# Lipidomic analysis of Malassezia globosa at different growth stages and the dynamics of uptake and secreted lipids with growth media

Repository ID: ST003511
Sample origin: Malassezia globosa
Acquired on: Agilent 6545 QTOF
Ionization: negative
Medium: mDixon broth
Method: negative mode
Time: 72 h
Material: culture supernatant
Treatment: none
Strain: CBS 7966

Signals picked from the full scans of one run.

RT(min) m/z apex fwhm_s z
1.22 512.280 1.9e3 3 -
1.22 802.494 1.8e3 1 -
1.22 287.224 1.8e3 2 -
1.22 479.266 1.8e3 3 -
1.22 616.316 1.4e3 1 -
1.22 564.317 1.3e3 2 -
1.22 283.192 1.1e3 5 -
1.22 205.014 2.2e3 2 -
1.22 132.013 2.2e3 2 -
1.22 259.192 1.7e3 2 -
1.22 130.017 1.7e3 2 -
1.22 534.345 1.5e3 2 -
1.22 942.632 1.4e3 1 1
1.23 133.010 2.3e3 3 -
1.23 856.596 2.0e3 4 1
1.23 421.228 2.0e3 4 -
1.23 881.596 1.3e3 1 1
1.23 1267.819 1.3e3 4 -
1.23 157.015 1.2e3 3 -
1.23 523.289 2.3e3 5 -
1.23 748.494 2.2e3 4 -
1.23 495.296 2.1e3 5 -
1.23 545.290 2.0e3 4 -
1.23 496.296 1.4e3 6 -
1.23 297.154 1.3e3 5 -
1.23 569.293 1.3e3 4 -
1.23 547.295 1.3e3 5 -
1.24 734.478 2.4e3 4 -
1.24 1261.804 2.0e3 3 1
1.24 493.301 1.8e3 3 -
1.24 1328.284 1.3e3 4 1
1.24 813.554 1.2e3 5 -
1.24 381.233 1.1e3 5 -
1.24 489.262 1.0e3 6 -
1.24 667.479 9.9e2 2 -
1.24 883.559 9.8e2 5 -
1.24 123.012 9.6e2 3 -
1.24 593.298 9.3e2 5 -
1.24 823.555 2.4e3 4 1
1.24 877.490 2.3e3 3 1
1.24 809.279 1.7e3 3 -
1.24 404.353 1.6e3 3 -
1.24 404.310 1.5e3 3 -
1.24 1230.845 1.3e3 4 -
1.24 520.299 1.3e3 3 -
1.24 527.285 1.2e3 3 -
1.24 404.388 1.1e3 2 -
1.24 341.199 1.0e3 5 -
1.25 809.322 1.7e3 2 1
1.25 809.368 1.5e3 2 -
1.25 571.293 1.4e3 4 1
1.25 809.433 1.3e3 2 -
1.25 810.381 1.1e3 3 -
1.25 548.210 1.1e3 2 -
1.25 810.533 1.1e3 2 -
1.25 809.647 9.5e2 2 -
1.25 487.265 2.0e3 4 1
1.25 236.105 1.2e3 3 -
1.25 814.555 1.1e3 6 -
1.25 1268.825 1.1e3 4 -
1.25 1253.826 9.6e2 3 -
1.25 496.213 9.5e2 2 -
1.25 509.177 9.5e2 2 -
1.26 337.206 1.9e3 6 -
1.26 312.173 1.5e3 3 -
1.26 213.150 1.1e3 6 -
1.26 866.579 9.6e2 2 -
1.27 595.294 1.8e3 5 -
1.27 493.280 1.5e3 5 -
1.27 221.155 1.2e3 3 -
1.27 542.299 1.1e3 4 -
1.27 735.477 9.8e2 4 -
1.27 570.297 9.8e2 5 -
1.27 912.586 2.3e3 4 1
1.27 549.289 1.0e3 5 -
1.27 504.300 1.0e3 5 -
1.27 543.293 9.7e2 3 -
1.28 522.296 2.3e3 5 -
1.28 450.293 2.2e3 6 -
1.28 898.607 2.2e3 3 1
1.28 309.174 1.8e3 6 -
1.28 494.299 1.3e3 6 -
1.28 565.300 1.2e3 3 -
1.28 548.295 1.0e3 7 -
1.28 132.013 2.5e3 3 -
1.28 490.318 2.1e3 3 -
1.28 928.599 2.0e3 2 1
1.28 594.298 1.7e3 5 -
1.28 566.290 1.6e3 6 -
1.28 313.240 1.5e3 8 -
1.28 939.633 1.4e3 3 1
1.28 574.271 1.3e3 3 -
1.28 589.317 1.3e3 3 -
1.28 588.328 1.2e3 2 -
1.28 892.579 1.2e3 3 -
1.28 1340.858 1.1e3 2 -
1.28 519.314 9.9e2 1 -
1.28 563.314 9.8e2 4 -
1.28 565.309 9.6e2 3 -
1.29 520.309 2.5e3 3 1
1.29 574.201 2.2e3 3 1
1.29 104.997 1.6e3 2 -
1.29 907.605 1.5e3 2 1
1.29 576.228 1.1e3 3 -
1.29 922.546 1.0e3 3 -
1.29 353.201 9.9e2 6 -
1.29 562.302 1.7e3 3 1
1.29 967.628 1.2e3 2 1
1.29 818.515 9.6e2 2 -
1.30 616.318 2.4e3 2 1
1.30 564.315 2.1e3 2 -
1.30 475.269 2.0e3 4 -
1.30 130.017 1.7e3 4 -
1.30 157.015 1.7e3 2 -
1.30 130.996 1.4e3 2 -
1.30 770.490 1.2e3 3 1
1.30 789.482 1.8e3 3 -
1.30 742.458 1.0e3 3 -
1.32 337.239 1.0e3 5 1
1.33 311.223 1.4e3 5 -
1.33 169.834 1.5e3 4 -
1.33 172.830 1.4e3 3 -
1.34 109.041 2.1e3 8 -
1.34 167.836 1.3e3 3 -
1.34 106.041 9.6e2 7 -
1.35 447.313 1.7e3 3 -
1.35 595.152 1.7e3 4 1
1.37 758.506 1.4e3 2 1
1.37 909.621 1.3e3 2 1
1.37 390.274 1.3e3 2 -
1.37 593.155 1.1e3 4 1
1.37 887.613 2.5e3 2 1
1.37 840.603 1.9e3 3 1
1.37 923.639 1.7e3 2 1
1.37 744.491 1.2e3 2 -
1.37 433.279 1.2e3 3 -
1.37 572.327 1.0e3 2 1
1.37 772.522 1.0e3 3 -
1.38 475.324 1.7e3 3 -
1.38 519.331 1.7e3 3 -
1.38 873.621 1.3e3 2 -
1.38 213.150 1.2e3 4 -
1.38 500.302 1.2e3 3 -
1.38 544.341 1.2e3 3 -
1.38 745.492 1.1e3 2 -
1.38 530.211 9.8e2 2 -
1.38 468.290 1.7e3 3 1
1.38 481.280 1.1e3 3 -
1.38 433.261 1.1e3 6 -
1.39 239.130 1.7e3 3 -
1.40 480.343 1.5e3 2 -
1.40 493.319 1.1e3 2 -
1.40 517.290 9.6e2 4 -
1.41 553.339 1.0e3 2 -
1.42 463.272 1.5e3 6 -
1.42 449.292 1.4e3 2 -
1.44 107.025 1.8e3 6 -
1.45 426.266 1.2e3 3 -
1.46 389.272 2.1e3 3 1
1.47 509.277 1.5e3 3 -
1.48 249.150 2.4e3 3 1
1.48 155.875 1.7e3 2 -
1.49 182.988 9.8e2 6 -
1.50 259.192 9.6e2 3 -
1.50 854.581 1.4e3 3 1
1.50 180.923 1.1e3 3 -
1.51 221.800 1.1e3 14 -
1.52 223.798 2.1e3 7 -
1.53 287.224 1.8e3 2 -
1.53 389.271 1.4e3 4 -
1.53 598.115 1.4e3 5 1
1.53 279.151 1.3e3 3 -
1.54 333.208 2.3e3 3 1
1.54 745.441 1.9e3 2 1
1.54 266.167 1.7e3 3 -
1.54 552.288 1.0e3 2 -
1.54 551.303 9.6e2 3 -
1.54 523.291 2.2e3 2 -
1.54 551.284 1.7e3 3 -
1.54 478.287 1.7e3 3 -
1.54 843.564 1.6e3 3 1
1.54 522.294 1.5e3 3 -
1.54 520.292 1.4e3 3 -
1.54 606.327 1.4e3 3 -
1.54 714.461 1.3e3 3 1
1.54 363.047 1.2e3 2 -
1.54 909.513 1.2e3 3 1
1.54 985.674 1.2e3 2 1
1.54 575.289 1.1e3 3 -
1.54 350.126 1.1e3 4 -
1.54 365.045 1.1e3 3 -
1.54 542.281 1.1e3 3 -
1.54 266.183 1.1e3 2 -
1.54 233.155 1.1e3 4 -
1.55 761.470 2.0e3 2 1
1.55 293.179 2.0e3 4 -
1.55 127.113 1.8e3 2 -
1.55 747.452 1.7e3 2 1
1.55 503.264 1.6e3 3 -
1.55 139.008 1.3e3 4 -
1.55 775.485 1.3e3 3 1
1.55 525.289 1.2e3 3 1
1.55 565.233 1.1e3 1 -
1.55 536.342 1.1e3 3 -
1.55 553.283 1.1e3 2 -
1.55 375.043 1.1e3 3 -
1.55 533.175 1.0e3 3 -
1.55 130.041 1.0e3 3 -
1.55 548.291 1.0e3 3 -
1.55 381.232 9.5e2 1 -
1.55 122.036 9.4e2 5 -
1.55 297.153 2.1e3 3 -
1.55 550.275 2.0e3 4 -
1.55 309.174 1.2e3 3 -
1.55 121.029 1.2e3 3 -
1.56 134.037 2.2e3 3 -
1.56 524.292 1.2e3 2 -
1.56 520.253 9.5e2 4 -
1.56 571.139 9.3e2 3 -
1.57 596.117 1.9e3 5 -
1.57 421.227 1.4e3 4 -
1.57 377.271 1.4e3 3 -
1.58 119.025 1.2e3 6 -
1.61 130.017 2.4e3 6 -
1.61 177.017 1.2e3 14 -
1.62 449.292 2.2e3 3 1
1.64 220.027 9.8e2 6 -
1.64 180.924 9.5e2 5 -
1.66 176.019 1.4e3 6 -
1.66 174.828 1.2e3 9 -
1.67 116.026 1.6e3 8 -
1.67 1053.869 9.6e2 14 -
1.68 449.329 2.4e3 3 1
1.68 169.834 2.1e3 18 -
1.69 167.836 2.0e3 5 -
1.69 166.907 1.1e3 5 -
1.70 163.908 9.4e2 9 -
1.71 134.877 9.8e2 13 -
1.72 1055.866 1.3e3 9 -
1.73 203.016 1.7e3 11 -
1.74 171.831 1.3e3 15 -
1.74 221.800 1.2e3 18 -
1.74 114.936 1.1e3 11 -
1.76 225.795 1.4e3 5 -
1.78 127.897 1.1e3 5 -
1.78 497.313 2.1e3 3 1
1.78 168.836 2.1e3 15 -
1.78 132.013 1.7e3 12 -
1.78 202.019 1.5e3 6 -
1.78 182.921 1.1e3 3 -
1.79 105.018 9.8e2 3 -
1.79 221.025 9.5e2 4 -
1.80 607.350 1.4e3 3 -
1.80 449.329 1.5e3 7 -
1.81 157.016 1.5e3 3 -
1.83 133.009 2.4e3 15 -
1.84 255.234 1.4e3 6 -
1.84 146.965 1.1e3 7 -
1.86 805.561 1.8e3 3 -
1.86 119.025 1.3e3 2 -
1.86 339.201 2.0e3 4 -
1.86 427.263 1.5e3 2 1
1.86 293.179 1.5e3 3 -
1.86 459.275 1.3e3 4 -
1.86 480.303 9.9e2 2 -
1.86 579.300 9.8e2 2 -
1.86 554.127 9.7e2 3 1
1.87 315.255 1.6e3 2 -
1.87 481.299 1.5e3 3 1
1.87 305.105 1.2e3 2 -
1.87 129.021 1.1e3 2 -
1.87 551.289 1.0e3 4 -
1.88 172.830 2.1e3 16 -
1.88 479.301 1.9e3 3 -
1.88 265.149 1.5e3 3 -
1.88 139.007 1.4e3 4 -
1.88 106.041 1.2e3 3 -
1.88 115.921 1.1e3 2 -
1.89 552.128 1.2e3 3 -
1.89 466.291 1.1e3 4 -
1.90 419.282 2.5e3 4 1
1.90 109.041 2.0e3 6 -
1.93 447.314 2.1e3 4 -
1.94 982.989 2.4e3 6 -
1.94 202.020 1.4e3 7 -
1.94 171.832 9.6e2 4 -
1.95 1055.866 1.1e3 4 -
1.99 107.025 1.3e3 6 -
2.00 449.246 1.4e3 2 -
2.01 526.301 1.1e3 4 -
2.01 852.569 2.3e3 3 -
2.01 1219.836 1.5e3 4 1
2.01 705.467 1.3e3 4 -
2.01 689.447 1.3e3 4 -
2.01 338.209 1.2e3 2 -
2.01 441.255 9.5e2 4 -
2.02 489.185 2.4e3 3 -
2.02 275.170 2.4e3 4 -
2.02 853.580 2.1e3 4 1
2.02 509.291 2.0e3 3 1
2.02 473.269 1.7e3 2 -
2.02 553.299 1.7e3 4 -
2.02 849.570 1.6e3 4 -
2.02 508.295 1.4e3 4 -
2.02 713.518 1.4e3 3 1
2.02 239.096 1.2e3 3 -
2.02 1629.096 1.1e3 4 1
2.02 207.012 9.5e2 4 -
2.03 1182.862 2.4e3 3 -
2.03 791.565 2.4e3 3 1
2.03 533.294 2.0e3 4 -
2.03 1253.865 1.9e3 3 1
2.03 532.296 1.5e3 3 -
2.03 1252.865 1.5e3 3 -
2.03 555.298 1.3e3 3 -
2.03 548.306 1.3e3 4 -
2.03 388.481 1.0e3 3 -
2.03 554.300 1.0e3 4 -
2.03 497.293 9.8e2 5 -
2.03 130.996 9.7e2 15 -
2.03 472.273 9.5e2 5 -
2.03 826.589 2.5e3 3 -
2.03 732.499 2.4e3 4 1
2.03 504.301 2.0e3 5 -
2.03 1213.819 1.9e3 4 1
2.03 477.286 1.9e3 4 -
2.03 397.228 1.7e3 5 -
2.03 577.305 1.6e3 3 -
2.03 880.581 1.5e3 3 1
2.03 341.200 1.5e3 5 -
2.03 123.012 1.5e3 4 -
2.03 850.573 1.5e3 3 -
2.03 462.293 1.4e3 6 -
2.03 448.308 1.4e3 4 -
2.03 835.574 1.1e3 4 -
2.03 1245.833 1.0e3 3 -
2.04 457.274 2.3e3 4 -
2.04 321.212 2.3e3 4 -
2.04 368.245 1.7e3 2 -
2.04 491.183 1.4e3 4 -
2.04 525.288 1.4e3 4 -
2.04 549.297 1.4e3 2 -
2.04 831.560 1.3e3 3 -
2.04 1628.094 1.2e3 4 -
2.04 475.248 1.1e3 3 -
2.04 690.450 1.0e3 3 -
2.04 851.569 2.3e3 3 -
2.04 459.273 2.1e3 6 -
2.04 542.296 1.7e3 6 1
2.04 395.265 1.1e3 4 -
2.04 529.306 1.0e3 4 -
2.05 353.202 2.3e3 4 1
2.05 303.201 2.0e3 4 -
2.05 879.581 1.7e3 3 -
2.05 527.301 1.6e3 4 -
2.05 425.260 1.5e3 4 -
2.05 339.329 1.1e3 4 -
2.05 490.308 1.1e3 2 -
2.05 381.249 1.1e3 4 -
2.05 491.211 1.1e3 3 -
2.05 514.328 9.6e2 6 -
2.05 518.350 1.8e3 2 1
2.06 476.263 1.6e3 3 1
2.06 853.602 1.0e3 3 -
2.06 852.599 1.1e3 3 -
2.08 523.302 1.0e3 3 1
2.08 554.125 9.3e2 3 -
2.09 552.128 1.3e3 3 -
2.11 241.181 1.0e3 3 -
2.12 119.025 1.2e3 6 -
2.13 134.877 9.4e2 6 -
2.15 176.019 1.1e3 3 -
2.16 104.997 1.0e3 11 -
2.16 447.312 1.4e3 4 -
2.17 221.800 1.2e3 28 -
2.19 146.966 1.1e3 5 -
2.19 105.017 1.1e3 2 -
2.21 284.223 2.2e3 3 -
2.21 246.026 1.1e3 2 -
2.22 335.243 2.2e3 2 -
2.22 109.041 1.8e3 5 -
2.26 449.328 2.1e3 2 -
2.29 163.908 9.3e2 3 -
2.29 243.198 1.5e3 2 -
2.29 175.023 9.3e2 3 -
2.31 161.005 1.2e3 2 -
2.31 221.024 9.6e2 7 -
2.32 155.874 1.5e3 15 -
2.34 220.027 1.0e3 12 -
2.36 983.991 1.0e3 2 -
2.39 255.233 9.9e2 12 -
2.42 169.834 2.5e3 6 -
2.42 134.877 1.1e3 10 -
2.42 203.016 1.8e3 15 -
2.42 243.197 1.5e3 3 -
2.44 271.229 1.8e3 3 -
2.44 1055.867 1.2e3 22 -
2.45 167.836 2.0e3 8 -
2.47 119.025 1.5e3 3 -
2.48 173.830 1.0e3 2 -
